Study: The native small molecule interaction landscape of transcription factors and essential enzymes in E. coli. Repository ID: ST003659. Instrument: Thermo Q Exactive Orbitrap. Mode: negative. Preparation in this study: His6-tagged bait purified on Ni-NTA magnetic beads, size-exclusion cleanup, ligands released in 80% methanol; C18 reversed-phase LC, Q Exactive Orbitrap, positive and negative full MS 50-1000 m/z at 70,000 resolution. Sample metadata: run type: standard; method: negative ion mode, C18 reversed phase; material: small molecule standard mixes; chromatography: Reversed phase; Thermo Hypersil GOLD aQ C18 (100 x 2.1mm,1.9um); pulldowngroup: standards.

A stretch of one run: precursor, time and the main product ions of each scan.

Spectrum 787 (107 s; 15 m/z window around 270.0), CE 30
big peaks (over 50%) at m/z 171.02.
mid-size peaks (15 to 50%) at m/z 146.96,156.01,239.05,266.06.
small peaks (up to 15%) at m/z 63.96,108.04,172.02,174.96,267.06.

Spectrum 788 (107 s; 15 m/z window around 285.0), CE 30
big peaks (over 50%) at m/z 146.96,201.02,202.03.
mid-size peaks (15 to 50%) at m/z 130.98,174.95,220.93,236.91,250.92,280.90,285.08.

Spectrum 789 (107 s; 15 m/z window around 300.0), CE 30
big peaks (over 50%) at m/z 146.96,174.95.
mid-size peaks (15 to 50%) at m/z 118.96,183.01,278.92,299.10.
small peaks (up to 15%) at m/z 83.01,222.93,250.93,298.87.

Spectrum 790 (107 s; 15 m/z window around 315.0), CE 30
big peaks (over 50%) at m/z 138.98,146.96,183.01,264.90,266.90,298.87,313.11.
mid-size peaks (15 to 50%) at m/z 118.96,168.04,236.91.

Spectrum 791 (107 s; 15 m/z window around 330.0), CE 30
big peaks (over 50%) at m/z 123.04,278.92,306.91.
mid-size peaks (15 to 50%) at m/z 120.24,141.00,204.95,266.90,274.89,316.89,326.87.

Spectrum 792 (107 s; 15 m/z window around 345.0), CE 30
big peaks (over 50%) at m/z 177.02.
small peaks (up to 15%) at m/z 126.90,157.27,178.02,269.96,280.20,304.59,324.07,324.51,334.91.

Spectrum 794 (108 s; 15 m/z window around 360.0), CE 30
big peaks (over 50%) at m/z 90.43,118.96,146.96,278.92,298.87,306.92,334.91.
mid-size peaks (15 to 50%) at m/z 60.13,69.71,192.93.

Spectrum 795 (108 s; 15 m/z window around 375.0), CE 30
big peaks (over 50%) at m/z 266.90,294.90.
mid-size peaks (15 to 50%) at m/z 64.58,88.32,102.86,146.96,155.61,242.61,334.57,350.89.

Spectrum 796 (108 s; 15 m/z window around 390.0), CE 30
big peaks (over 50%) at m/z 91.76,146.96,174.96,204.95,313.39,358.86,382.85.
mid-size peaks (15 to 50%) at m/z 80.06,139.81,178.34.

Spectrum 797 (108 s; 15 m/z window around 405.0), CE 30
big peaks (over 50%) at m/z 146.96,174.96.
mid-size peaks (15 to 50%) at m/z 72.93,87.84,176.77,248.46,276.92,382.86,394.81,402.83.

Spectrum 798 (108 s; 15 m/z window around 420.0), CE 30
big peaks (over 50%) at m/z 62.80,71.52,83.71,96.59,199.74,261.70,398.17.

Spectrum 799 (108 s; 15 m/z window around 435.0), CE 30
big peaks (over 50%) at m/z 97.97,131.26,133.03,148.47,158.05,163.80,202.13,246.08,268.29,275.54.

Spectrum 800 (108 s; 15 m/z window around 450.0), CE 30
big peaks (over 50%) at m/z 59.61,67.07,71.04,82.76,95.19,104.95,141.29,146.84,178.59,410.29.

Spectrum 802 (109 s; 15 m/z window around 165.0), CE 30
big peaks (over 50%) at m/z 83.01,118.96,132.98,154.95.
mid-size peaks (15 to 50%) at m/z 90.97,102.99,104.99,130.98,146.96,150.94.

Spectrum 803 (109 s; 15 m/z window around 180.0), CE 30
big peaks (over 50%) at m/z 118.96,146.96,154.95.
mid-size peaks (15 to 50%) at m/z 164.94,168.95,179.07.
small peaks (up to 15%) at m/z 90.97,150.94,168.96,178.93.

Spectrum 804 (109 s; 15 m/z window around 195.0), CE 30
big peaks (over 50%) at m/z 164.94.
mid-size peaks (15 to 50%) at m/z 90.97,104.99,118.96,148.96,150.94,168.95,178.93,178.95,190.92.

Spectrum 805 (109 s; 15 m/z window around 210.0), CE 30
big peaks (over 50%) at m/z 180.96.
mid-size peaks (15 to 50%) at m/z 118.96,152.97,164.94,176.96,178.95,182.96.
small peaks (up to 15%) at m/z 181.97,192.93,204.03.

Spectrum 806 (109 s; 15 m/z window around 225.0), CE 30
big peaks (over 50%) at m/z 196.94.
mid-size peaks (15 to 50%) at m/z 118.97,164.94,178.93,192.93,210.90.
small peaks (up to 15%) at m/z 168.95,204.95,224.91,224.94.

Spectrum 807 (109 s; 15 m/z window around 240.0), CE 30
big peaks (over 50%) at m/z 102.99,118.96,146.96,164.94,176.96,192.93,204.95,210.90,224.91,237.08.

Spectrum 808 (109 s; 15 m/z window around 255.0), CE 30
big peaks (over 50%) at m/z 118.96,146.96,210.90,220.93.
mid-size peaks (15 to 50%) at m/z 102.99,174.95,192.93,224.91,232.95,238.90.

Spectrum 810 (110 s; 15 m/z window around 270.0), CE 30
big peaks (over 50%) at m/z 146.96,171.02.
mid-size peaks (15 to 50%) at m/z 118.96,156.01,174.95,239.05,266.06.
small peaks (up to 15%) at m/z 63.96,220.93,248.92.

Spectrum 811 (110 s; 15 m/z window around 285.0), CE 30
big peaks (over 50%) at m/z 146.96,174.95.
mid-size peaks (15 to 50%) at m/z 118.96,130.98,132.98,174.03,201.02,202.03,236.91,280.89.

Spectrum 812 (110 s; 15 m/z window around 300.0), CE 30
big peaks (over 50%) at m/z 146.96,174.96.
mid-size peaks (15 to 50%) at m/z 118.96,183.01,250.92,278.92,299.09.
small peaks (up to 15%) at m/z 214.93,238.91,298.87.

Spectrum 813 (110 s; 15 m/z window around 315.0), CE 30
big peaks (over 50%) at m/z 183.01,236.91,298.88,313.11.
mid-size peaks (15 to 50%) at m/z 146.96,168.04,190.92,252.92,266.90,294.90.

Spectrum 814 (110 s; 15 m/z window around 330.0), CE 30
big peaks (over 50%) at m/z 250.92,278.92,294.90,298.87,306.92,326.87,327.13.
mid-size peaks (15 to 50%) at m/z 238.91,274.89,327.31.

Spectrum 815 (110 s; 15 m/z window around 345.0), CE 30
big peaks (over 50%) at m/z 177.02.
mid-size peaks (15 to 50%) at m/z 87.98,110.77,145.16,146.96,220.93,266.90,294.90,306.35,322.89.

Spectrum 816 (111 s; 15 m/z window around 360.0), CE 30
big peaks (over 50%) at m/z 85.62,127.28,134.01,146.96,165.60,170.51,298.87,306.91,342.10,356.86.

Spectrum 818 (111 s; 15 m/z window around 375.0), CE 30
big peaks (over 50%) at m/z 146.96,238.91,266.90,294.90,322.89,350.89.
mid-size peaks (15 to 50%) at m/z 116.35,145.95,239.37,372.85.

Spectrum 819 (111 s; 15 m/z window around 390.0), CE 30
big peaks (over 50%) at m/z 146.96,174.95,232.95,260.94,262.02,314.75,358.84,382.86.
mid-size peaks (15 to 50%) at m/z 69.30,269.23.

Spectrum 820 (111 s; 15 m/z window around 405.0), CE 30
big peaks (over 50%) at m/z 146.96,174.96,274.89.
mid-size peaks (15 to 50%) at m/z 79.37,107.25,237.33,237.71,238.04,265.37,378.29.
